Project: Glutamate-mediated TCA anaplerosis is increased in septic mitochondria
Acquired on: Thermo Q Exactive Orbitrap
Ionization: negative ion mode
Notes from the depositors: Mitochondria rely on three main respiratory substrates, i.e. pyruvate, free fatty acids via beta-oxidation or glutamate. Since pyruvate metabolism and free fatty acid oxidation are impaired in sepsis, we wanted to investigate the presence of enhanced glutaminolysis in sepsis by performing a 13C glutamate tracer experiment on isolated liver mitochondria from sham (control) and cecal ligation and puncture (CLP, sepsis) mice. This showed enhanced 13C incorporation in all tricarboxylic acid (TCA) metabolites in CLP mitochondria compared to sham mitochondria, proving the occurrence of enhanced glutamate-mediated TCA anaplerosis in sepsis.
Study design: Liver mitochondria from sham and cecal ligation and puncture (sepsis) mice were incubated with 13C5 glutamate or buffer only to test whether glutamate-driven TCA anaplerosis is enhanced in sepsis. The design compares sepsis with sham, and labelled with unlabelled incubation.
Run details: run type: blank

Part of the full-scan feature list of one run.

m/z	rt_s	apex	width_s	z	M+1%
433.358	2002	3.2e5	10	-	-
371.329	2002	1.6e5	10	-	-
457.403	2003	2.0e6	15	1	29
521.085	2003	1.4e6	97	1	39
526.461	2003	6.4e5	12	1	37
397.381	2003	2.6e5	9	-	-
534.406	2003	2.2e5	17	-	-
365.344	2004	9.4e5	36	-	-
672.100	2004	9.2e5	117	-	-
763.586	2004	2.2e5	117	-	-
381.350	2004	4.4e5	64	-	-
393.296	2004	3.0e5	19	-	-
707.076	2004	1.7e5	68	-	-
749.525	2004	1.6e5	26	-	-
695.312	2005	1.8e6	8	1	39
524.445	2005	1.2e6	17	1	33
461.099	2005	2.6e5	28	-	-
423.361	2005	2.0e5	16	-	-
407.312	2006	2.0e5	5	-	-
355.297	2007	2.3e6	9	1	22
528.476	2007	2.0e6	15	1	35
140.108	2007	8.8e5	15	1	9
504.432	2007	3.2e5	15	1	30
393.296	2007	2.9e5	13	-	-
75.009	2007	2.8e5	8	-	-
483.382	2008	2.3e5	19	-	-
655.393	2008	1.6e5	103	-	-
213.075	2008	1.6e5	6	-	-
443.387	2008	4.1e5	16	1	29
299.271	2008	2.2e5	27	-	-
820.520	2008	2.2e5	29	-	-
407.311	2008	1.8e5	6	-	-
867.592	2009	3.1e5	152	-	-
888.553	2009	1.7e5	32	-	-
790.614	2009	1.5e5	137	-	-
886.549	2009	2.2e6	39	-	-
746.513	2009	1.5e5	30	-	-
552.512	2010	5.1e5	17	-	-
369.302	2010	3.1e5	13	-	-
480.455	2011	6.5e5	15	-	-
612.533	2011	5.4e5	18	-	-
321.292	2011	1.6e5	72	-	-
747.517	2011	1.3e6	38	-	-
380.374	2012	2.5e5	54	-	-
553.516	2012	2.1e5	13	-	-
636.533	2012	2.0e5	18	-	-
481.458	2013	2.2e5	14	-	-
479.376	2013	1.7e5	19	-	-
346.287	2013	1.1e6	5	-	-
403.308	2013	8.2e5	87	-	-
596.575	2013	7.7e5	18	1	41
668.595	2013	3.9e5	17	1	49
615.508	2013	3.6e5	13	-	-
552.476	2013	2.5e5	18	1	39
588.489	2013	2.4e5	16	-	-
75.009	2013	2.0e5	9	-	-
494.434	2013	1.7e5	18	-	-
584.502	2013	1.5e5	27	-	-
407.311	2014	2.7e5	10	-	-
465.408	2014	2.2e5	19	-	-
393.350	2014	1.9e5	19	-	-
792.574	2015	3.3e5	136	-	-
613.537	2015	1.7e5	16	-	-
748.520	2015	5.7e5	36	-	-
540.476	2016	2.6e5	41	-	-
471.382	2016	1.8e5	35	-	-
887.551	2016	6.9e5	38	-	-
598.518	2016	6.0e5	27	-	-
339.234	2016	2.8e5	8	-	-
407.311	2017	2.1e5	10	-	-
512.453	2017	1.6e5	28	-	-
580.471	2017	4.3e5	50	-	-
523.333	2017	2.8e5	87	-	-
404.312	2017	1.9e5	27	-	-
473.402	2017	1.5e5	41	-	-
489.429	2018	2.4e5	26	-	-
511.450	2019	4.5e5	30	-	-
564.476	2019	2.7e5	46	-	-
605.465	2019	2.1e5	106	-	-
445.355	2019	1.6e6	93	1	23
267.234	2019	1.1e6	25	1	20
485.434	2019	4.6e5	18	1	33
583.354	2019	3.9e5	116	-	-
455.423	2019	3.7e5	9	1	29
347.281	2019	2.2e5	88	-	-
485.398	2019	1.8e5	21	-	-
213.075	2019	1.5e5	5	-	-
393.296	2020	3.4e5	12	-	-
555.451	2020	2.7e5	18	-	-
491.361	2020	2.3e5	90	-	-
599.521	2020	2.0e5	23	-	-
606.523	2020	1.5e5	21	-	-
581.466	2021	5.6e5	20	1	42
705.553	2021	1.8e5	49	-	-
584.539	2022	3.3e5	20	1	41
967.546	2023	1.5e5	42	-	-
594.487	2023	1.4e6	24	1	36
527.445	2023	1.1e6	20	1	31
379.370	2023	9.1e5	48	-	-
554.447	2023	8.2e5	23	-	-
455.387	2023	4.2e5	28	-	-
428.387	2023	2.9e5	17	-	-
556.445	2023	2.6e5	20	1	39
512.481	2023	2.6e5	31	-	-
173.938	2023	1.5e5	46	-	-
283.257	2024	2.0e5	4	-	-
393.295	2026	3.0e5	8	-	-
898.575	2026	1.5e5	105	-	-
283.255	2026	4.2e5	16	-	-
413.272	2026	2.3e5	38	-	-
108.996	2027	2.7e5	28	-	-
407.311	2027	2.1e5	10	-	-
433.338	2027	1.7e5	80	-	-
213.075	2027	1.6e5	12	-	-
457.366	2028	1.6e5	21	-	-
397.372	2030	1.7e5	28	-	-
393.295	2030	2.2e5	14	-	-
627.553	2030	1.7e5	15	-	-
459.328	2031	3.0e5	18	-	-
567.476	2031	1.9e5	25	-	-
466.439	2031	2.1e6	16	-	-
615.540	2031	1.7e6	15	1	41
802.739	2031	4.6e5	12	1	53
431.343	2031	3.2e5	28	-	-
435.316	2031	2.2e5	39	-	-
529.435	2031	1.9e5	15	-	-
629.556	2032	8.3e5	16	1	43
346.287	2032	6.6e5	10	-	-
626.549	2032	3.9e5	19	-	-
527.464	2033	7.3e5	20	-	-
491.379	2033	3.0e5	40	-	-
679.636	2033	2.7e5	13	-	-
552.476	2033	2.5e5	12	1	32
1040.817	2033	1.9e5	5	1	58
687.579	2033	1.7e5	14	-	-
729.625	2034	2.8e5	14	1	52
504.413	2034	2.6e5	17	-	-
337.273	2034	5.9e5	16	-	-
284.260	2034	2.4e5	29	-	-
526.461	2035	2.3e6	20	-	-
502.416	2035	8.3e5	18	-	-
750.708	2035	3.4e5	13	-	-
393.297	2035	1.9e5	9	-	-
70.818	2035	1.9e5	18	-	-
213.075	2035	1.5e5	8	-	-
567.538	2035	9.7e5	12	1	38
512.445	2036	1.7e5	14	-	-
467.443	2037	6.3e5	15	-	-
503.419	2037	2.7e5	17	-	-
505.394	2037	2.1e5	31	-	-
283.258	2037	6.7e5	9	-	-
283.273	2037	6.3e5	12	-	-
368.243	2037	2.6e5	20	-	-
301.218	2037	2.4e5	35	-	-
751.712	2037	1.7e5	12	-	-
366.272	2038	2.0e6	19	-	-
409.295	2038	1.7e5	15	-	-
465.358	2038	1.5e5	17	-	-
589.519	2039	1.0e6	14	1	41
283.273	2039	5.0e5	7	-	-
529.480	2039	4.4e5	17	-	-
459.270	2039	1.9e5	13	-	-
463.267	2039	1.8e5	18	-	-
218.987	2039	1.8e5	17	-	-
338.277	2039	1.6e5	14	-	-
195.026	2039	1.5e5	26	-	-
447.272	2040	3.0e6	19	1	22
671.521	2040	5.4e5	14	1	44
337.237	2040	5.0e5	38	-	-
341.224	2040	3.2e5	17	-	-
433.256	2040	2.9e5	17	1	28
408.397	2040	1.7e5	14	-	-
475.303	2040	1.6e5	14	-	-
96.960	2041	1.8e6	32	-	-
501.280	2041	3.0e5	16	-	-
443.387	2041	2.7e5	15	-	-
283.259	2042	5.1e5	5	-	-
185.044	2042	4.3e5	55	-	-
405.261	2042	3.4e5	16	-	-
419.240	2042	2.3e5	24	-	-
367.275	2042	2.0e5	17	-	-
528.476	2042	1.3e6	19	-	-
351.253	2042	5.3e5	18	-	-
419.277	2042	1.7e5	18	-	-
200.946	2043	4.1e5	20	-	-
204.971	2043	1.6e5	14	-	-
289.026	2043	2.4e5	14	-	-
141.014	2043	2.2e5	5	-	-
504.432	2044	4.0e5	16	-	-
227.091	2044	1.7e5	23	-	-
488.268	2044	1.6e5	14	-	-
113.022	2045	1.3e6	31	-	-
529.275	2045	8.6e5	19	-	-
283.274	2045	3.1e5	7	-	-
709.275	2045	1.8e5	14	-	-
487.265	2046	5.6e5	14	-	-
611.278	2047	4.0e5	16	1	29
282.949	2047	3.8e5	19	-	-
357.014	2047	2.7e5	14	-	-
275.011	2047	2.7e5	16	-	-
530.279	2047	2.6e5	12	-	-
364.952	2047	2.1e5	16	-	-
331.037	2047	2.1e5	16	-	-
249.034	2047	2.0e5	17	-	-
413.041	2047	1.9e5	14	-	-
342.998	2047	2.8e5	14	-	-
569.268	2047	2.7e5	14	1	35
181.010	2048	7.3e5	23	-	-
116.973	2048	3.9e5	53	-	-
235.018	2048	3.6e5	18	-	-
251.052	2048	3.1e5	29	-	-
99.007	2048	2.8e5	27	-	-
296.185	2048	2.0e5	23	-	-
169.049	2049	1.2e6	36	-	-
241.107	2049	1.1e6	45	-	-
246.982	2049	4.3e5	18	-	-
317.022	2050	9.4e5	16	1	9
399.025	2050	4.9e5	14	-	-
157.012	2050	2.5e5	13	-	-
323.110	2050	2.5e5	38	-	-
248.998	2050	2.2e5	17	-	-
370.994	2050	1.9e5	13	-	-
385.009	2050	1.3e6	14	1	10
303.006	2050	1.0e6	15	1	8
443.015	2050	2.5e5	13	-	-
410.989	2050	2.4e5	31	-	-
425.002	2050	1.8e5	11	-	-
277.029	2051	7.8e5	23	-	-
467.013	2051	6.4e5	14	-	-
331.001	2051	6.3e5	16	-	-
373.048	2051	3.7e5	17	-	-
693.280	2051	2.3e5	17	-	-
509.002	2051	1.5e5	13	-	-
291.045	2051	1.5e5	18	-	-
263.013	2052	1.9e6	22	-	-
328.985	2052	3.0e5	16	-	-
537.055	2052	1.6e5	16	-	-
267.047	2052	1.5e5	11	-	-
441.036	2053	5.3e5	17	1	13
525.019	2053	3.8e5	15	1	17
481.029	2053	1.9e5	15	-	-
402.976	2053	1.5e5	12	-	-
143.992	2053	4.2e5	18	-	-
523.039	2053	3.0e5	16	-	-
349.050	2053	1.8e5	35	-	-
118.970	2053	1.6e5	23	-	-
359.032	2054	7.5e5	19	1	12
469.009	2054	4.1e5	14	-	-
665.026	2054	3.0e5	14	1	20
583.024	2054	2.8e5	14	-	-
633.015	2054	2.5e5	14	-	-
689.023	2054	2.5e5	12	-	-
320.972	2054	1.5e5	17	-	-
413.004	2054	5.6e5	27	-	-
495.008	2054	3.9e5	16	-	-
747.028	2054	3.4e5	14	1	19
551.012	2054	3.4e5	17	-	-
455.052	2054	3.1e5	15	-	-
595.060	2054	2.0e5	23	-	-
333.055	2055	6.3e5	28	1	13
492.992	2055	3.1e5	28	-	-
549.016	2055	2.8e5	16	-	-
773.020	2055	1.9e5	14	-	-
567.029	2056	1.0e6	21	1	17
607.021	2056	3.0e5	12	-	-
691.018	2056	2.2e5	12	-	-
577.011	2056	2.1e5	27	-	-
431.054	2056	1.9e5	28	-	-
485.026	2056	4.5e5	25	1	19
403.022	2056	1.6e5	28	-	-
650.035	2057	1.7e5	21	-	-
509.024	2057	2.4e6	24	1	14
497.062	2057	6.6e5	23	-	-
829.029	2057	2.7e5	12	1	23
911.030	2057	2.1e5	12	1	34
717.018	2057	1.9e5	24	-	-
937.021	2057	1.6e5	20	-	-
677.062	2057	1.5e5	19	-	-
731.033	2058	1.1e6	18	1	22
579.065	2058	5.4e5	19	1	20
429.016	2058	4.7e5	35	1	14
743.069	2058	3.3e5	16	-	-
574.995	2058	2.6e5	27	-	-
594.025	2058	1.7e5	27	-	-
605.042	2058	1.7e5	15	-	-
855.021	2058	1.7e5	19	-	-
415.059	2058	8.1e5	25	1	14
673.028	2058	6.4e5	19	1	23
592.030	2058	2.4e5	18	-	-
813.034	2059	7.7e5	17	1	25
755.030	2059	2.6e5	16	-	-
405.113	2059	2.2e5	31	-	-
513.057	2059	1.9e5	30	-	-
649.031	2060	1.0e6	20	-	-
895.035	2060	5.6e5	16	1	31
656.997	2060	2.6e5	26	-	-
717.043	2060	2.5e5	13	-	-
591.026	2060	1.5e6	20	-	-
798.043	2060	4.5e5	16	1	31
977.035	2060	3.7e5	16	1	28
619.021	2061	6.8e5	26	-	-
839.027	2061	4.3e5	21	-	-
661.067	2061	4.0e5	18	1	27
738.999	2061	1.8e5	24	-	-
947.026	2061	1.8e5	17	-	-
797.040	2062	2.1e6	17	-	-
879.041	2062	1.1e6	15	1	24
593.022	2062	8.9e5	30	-	-
961.041	2062	8.6e5	13	1	27
675.024	2062	7.9e5	25	-	-
757.026	2062	4.8e5	23	-	-
70.340	2062	2.4e5	15	-	-
825.070	2062	2.0e5	15	-	-
487.117	2062	2.0e5	22	-	-
865.025	2062	1.8e5	17	-	-
79.452	2062	1.6e5	14	-	-
526.990	2063	1.9e5	24	-	-
1003.028	2063	1.6e5	18	1	35
142.021	2063	2.7e6	40	1	2
362.983	2063	3.3e5	31	-	-
1043.041	2064	3.1e5	14	-	-
676.027	2064	1.8e5	21	1	35
701.023	2064	6.0e5	23	1	20
307.028	2064	3.3e5	23	-	-
143.021	2065	5.5e5	34	-	-
538.022	2066	1.6e5	25	-	-
921.028	2067	3.0e5	20	-	-
783.024	2067	3.2e5	23	1	27
444.986	2067	2.5e5	24	-	-
537.018	2068	9.2e5	29	-	-
373.012	2068	1.8e6	36	1	11
455.015	2068	1.2e6	32	1	15
127.002	2076	2.2e6	56	1	4
291.008	2076	1.0e6	43	-	-
731.012	2079	1.8e5	11	-	-
649.010	2080	2.4e5	13	1	21
485.005	2081	6.3e5	15	-	-
567.008	2081	3.6e5	14	1	21
403.002	2081	6.9e5	15	1	13
209.005	2082	4.8e5	53	1	7
320.998	2082	4.2e5	15	-	-
115.921	2085	2.6e6	20	-	-
156.991	2085	6.0e5	17	1	7
99.926	2085	5.2e5	110	-	-
115.921	2089	2.6e6	4	-	-
100.934	2089	6.2e5	92	-	-
529.040	2093	4.8e5	8	1	27
96.960	2093	4.6e5	31	-	-
611.042	2093	2.1e5	7	1	27
325.018	2093	1.5e5	11	-	-
447.036	2094	1.4e6	9	1	18
365.033	2094	2.3e6	11	1	11
174.002	2094	5.2e5	12	-	-
433.021	2094	4.1e5	11	-	-
141.020	2094	1.5e5	14	-	-
269.014	2095	4.8e5	12	1	8
284.030	2095	4.2e5	10	1	30
351.017	2095	4.0e5	11	-	-
173.031	2095	3.3e5	12	1	17
157.036	2095	2.7e5	10	-	-
188.011	2095	1.9e5	11	1	20
229.057	2095	1.8e5	10	-	-
202.027	2095	3.2e6	10	1	2
187.010	2095	1.4e6	10	1	5
301.027	2095	4.4e5	7	1	28
589.048	2095	3.4e5	8	1	39
493.029	2095	2.1e5	6	1	31
236.993	2095	1.7e5	11	-	-
383.031	2095	1.6e5	8	1	32
671.050	2095	1.5e5	8	1	44
343.038	2096	2.1e6	7	1	21
507.045	2096	7.9e5	7	1	33
425.042	2096	5.9e5	7	1	27
159.015	2096	3.4e5	11	1	18
359.016	2097	7.7e5	13	1	10
329.022	2097	3.3e5	7	1	21
176.982	2097	2.4e5	11	1	17
441.019	2098	3.4e5	11	1	23
523.023	2098	2.4e5	12	1	29
299.007	2100	1.3e6	8	1	10
189.009	2101	4.4e5	22	-	-
374.993	2101	2.7e5	17	-	-
220.997	2103	2.7e5	25	-	-
115.921	2103	2.6e6	14	-	-
189.980	2104	3.7e5	29	-	-
299.007	2105	1.5e6	19	-	-
202.988	2105	8.3e5	36	1	6
381.010	2105	6.4e5	23	-	-
231.979	2105	5.1e5	20	1	6
463.014	2105	2.6e5	23	-	-
284.991	2105	1.7e5	32	-	-
132.924	2105	1.5e5	65	-	-
130.944	2108	6.9e5	98	-	-
113.926	2109	1.5e5	98	-	-
115.921	2110	3.0e6	6	-	-
234.977	2110	1.9e6	22	1	6
116.921	2110	3.4e5	102	1	8
316.980	2110	2.6e5	19	-	-
192.959	2110	1.6e5	37	-	-
187.010	2116	3.7e5	16	-	-
